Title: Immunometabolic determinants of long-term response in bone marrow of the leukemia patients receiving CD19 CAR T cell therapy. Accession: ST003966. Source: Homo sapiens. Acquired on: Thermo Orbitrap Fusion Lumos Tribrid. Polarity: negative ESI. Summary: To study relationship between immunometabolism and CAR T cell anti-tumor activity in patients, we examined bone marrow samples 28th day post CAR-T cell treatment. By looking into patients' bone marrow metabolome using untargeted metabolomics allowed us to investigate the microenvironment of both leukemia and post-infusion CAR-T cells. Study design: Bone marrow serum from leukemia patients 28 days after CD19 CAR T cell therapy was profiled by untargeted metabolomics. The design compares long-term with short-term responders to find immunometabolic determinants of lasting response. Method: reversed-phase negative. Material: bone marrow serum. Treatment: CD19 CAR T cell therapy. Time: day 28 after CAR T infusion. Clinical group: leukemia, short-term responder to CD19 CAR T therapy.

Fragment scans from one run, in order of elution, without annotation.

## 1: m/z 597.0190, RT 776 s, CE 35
  m/z (Th)       Int.
   68.9954        240
   92.9954        212
   94.9945        232
  108.9903        220
  112.9850        541
  146.9868        293
  154.9922        242
  170.9869        394
  192.9886        373
  204.9886        264
  210.9989        214
  216.9887        252
  228.9892        291
  240.9899        223
  252.9898        240
  266.9858        260
  276.9892        256
  278.9860        313
  290.9859        262
  296.9954        252
  302.9865        337
  314.9864        293
  318.9988        208
  326.9857        577
  332.9949        270
  340.9817        294
  346.9917        518
  353.0020        302
  364.9817        848
  366.9981        214
  373.0066        382
  384.9886        295
  392.9769        999
  404.9958        210
  412.9835        699
  432.9895        503

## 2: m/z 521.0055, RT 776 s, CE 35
  m/z (Th)       Int.
   60.9868         65
   68.9953         96
   92.9954         74
   94.9947         65
  112.9851        999
  146.9871        106
  170.9868         95
  180.9725         75
  180.9896         67
  192.9890         63
  204.9891         83
  210.9984         75
  216.9890         95
  224.9957         61
  240.9890         58
  242.9865         59
  245.0011         60
  248.9595        165
  248.9953         99
  254.9858         95
  260.9943         62
  262.9931         77
  264.9883         80
  266.9862         86
  269.0006         58
  272.9963         57
  284.9955         63
  290.9855        187
  292.9839         59
  296.9973         72
  310.9927         83
  312.9898         73
  328.9829         80
  332.9959         67
  356.9773        115
  376.9827         93

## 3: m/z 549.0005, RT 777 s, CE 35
  m/z (Th)       Int.
   68.9954        381
   92.9952        467
  102.9330        580
  104.9286        368
  108.9902        437
  112.9850        921
  146.9227        420
  146.9868        575
  170.9873        413
  178.9926        372
  182.9871        460
  192.9886        579
  198.9982        414
  214.9928        376
  216.9891        416
  222.9983        478
  226.9936        409
  228.9887        373
  231.0049        368
  240.9895        495
  244.9839        492
  248.9954        393
  260.9946        406
  264.9890        498
  266.9865        373
  283.2628        911
  284.2667        407
  290.9855        812
  296.9958        426
  305.0019        390
  318.9800        417
  324.9887        426
  340.9820        999
  344.9962        469
  364.9817        740
  384.9877        567

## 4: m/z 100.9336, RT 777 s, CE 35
  m/z (Th)       Int.
   83.9304        599
  100.9331        999

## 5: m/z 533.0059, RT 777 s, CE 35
  m/z (Th)       Int.
   68.9953        370
   92.9953        270
   94.9945        245
  102.9330        999
  108.9902        257
  112.9850        722
  114.9305        441
  128.9962        250
  146.9227        960
  146.9871        380
  148.9384        267
  154.9920        273
  192.9280        619
  192.9888        280
  216.9890        385
  228.9891        311
  240.9892        300
  255.2319        248
  260.9965        336
  266.9862        339
  272.9944        319
  276.9889        285
  278.9847        339
  288.9889        261
  290.9860        400
  300.9900        247
  302.9854        676
  304.9838        245
  308.9953        334
  316.9825        245
  322.9918        416
  329.0013        426
  340.9821        824
  349.0070        400
  368.9761        572
  388.9827        363

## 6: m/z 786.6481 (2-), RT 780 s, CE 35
  m/z (Th)       Int.
  102.9331        165
  103.9310         93
  146.9229        188
  147.9207        567
  149.9363        500
  164.8794        156
  177.8611        133
  178.2953         93
  192.9282        151
  193.9260        495
  205.8558        107
  206.8736        123
  207.8715        215
  208.8692        328
  209.8671        143
  224.8643        109
  251.8612        217
  252.8590        109
  253.8568        145
  297.8667        268
  298.8647        425
  299.8626        194
  340.8583        195
  341.8563        763
  342.8543        999
  343.8524        557
  344.8517        168
  489.7865        254
  490.7848        582
  491.7826        853
  492.7809        660
  493.7792        237
  639.7134        121
  640.7111        132
  641.7094        143
  730.1628        119

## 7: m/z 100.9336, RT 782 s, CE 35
  m/z (Th)       Int.
   83.9304        664
  100.9330        999

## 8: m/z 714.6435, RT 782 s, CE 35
  m/z (Th)       Int.
   86.9494         75
   91.9309         79
   93.9465         69
  102.9330        988
  103.9308        510
  104.9284        118
  116.9280         79
  119.9257        128
  130.9391        145
  136.8847         86
  146.9227        539
  147.9205        999
  148.9382         92
  149.9361        467
  164.8795         66
  180.8744        293
  192.9279        197
  193.9258        256
  224.8641        216
  226.8797         70
  251.8615         82
  252.7550         90
  253.7531         84
  254.7505        120
  270.8693        380
  279.2314        101
  314.7351         72
  314.8596        274
  341.8563        125
  342.7303        113
  342.8535        120
  343.8520         69
  386.7185        101
  431.7285         68
  432.7258         70
  476.7150         79

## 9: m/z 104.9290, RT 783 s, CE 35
  m/z (Th)       Int.
   41.7585        529
   42.7240        554
   44.9979        999
   57.3497        500
   57.3747        581
   69.9691        454
   73.4093        527
   81.9157        421
   86.3646        518
   97.8333        471
   99.6433        487

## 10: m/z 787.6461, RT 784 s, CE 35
  m/z (Th)       Int.
  102.9330        238
  103.9309        297
  104.9284         95
  119.9256         94
  146.9227        192
  147.9206        999
  148.9182         72
  149.9362        634
  162.8838         76
  164.8793        154
  177.8609        177
  179.8563         60
  192.9281         91
  193.9259        481
  205.8558        102
  206.8736        107
  207.8714        231
  208.8691        249
  209.8672         82
  224.8642        125
  251.8611        197
  252.8587         68
  254.8749         64
  279.2319        213
  281.2476        121
  297.8669        205
  298.8648        333
  299.8631         80
  327.2327         71
  340.8586        125
  341.8565        666
  342.8545        727
  343.8525        250
  490.7857        143
  491.7837        151
  492.7817         61

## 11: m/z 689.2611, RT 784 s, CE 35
  m/z (Th)       Int.
   78.9586        140
   91.9310         46
   93.9466         69
  102.9331        421
  103.9310        539
  104.9286         40
  105.9466         59
  119.9258        144
  130.9392         59
  146.9230        231
  147.9208        999
  148.9386         47
  149.9364        522
  174.9556         72
  192.9284         93
  193.9262        275
  210.0531         49
  211.9285         67
  224.0690        119
  255.2327         42
  539.2438         35
  583.2343         60

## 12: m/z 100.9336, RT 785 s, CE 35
  m/z (Th)       Int.
   83.9304        616
  100.9331        999
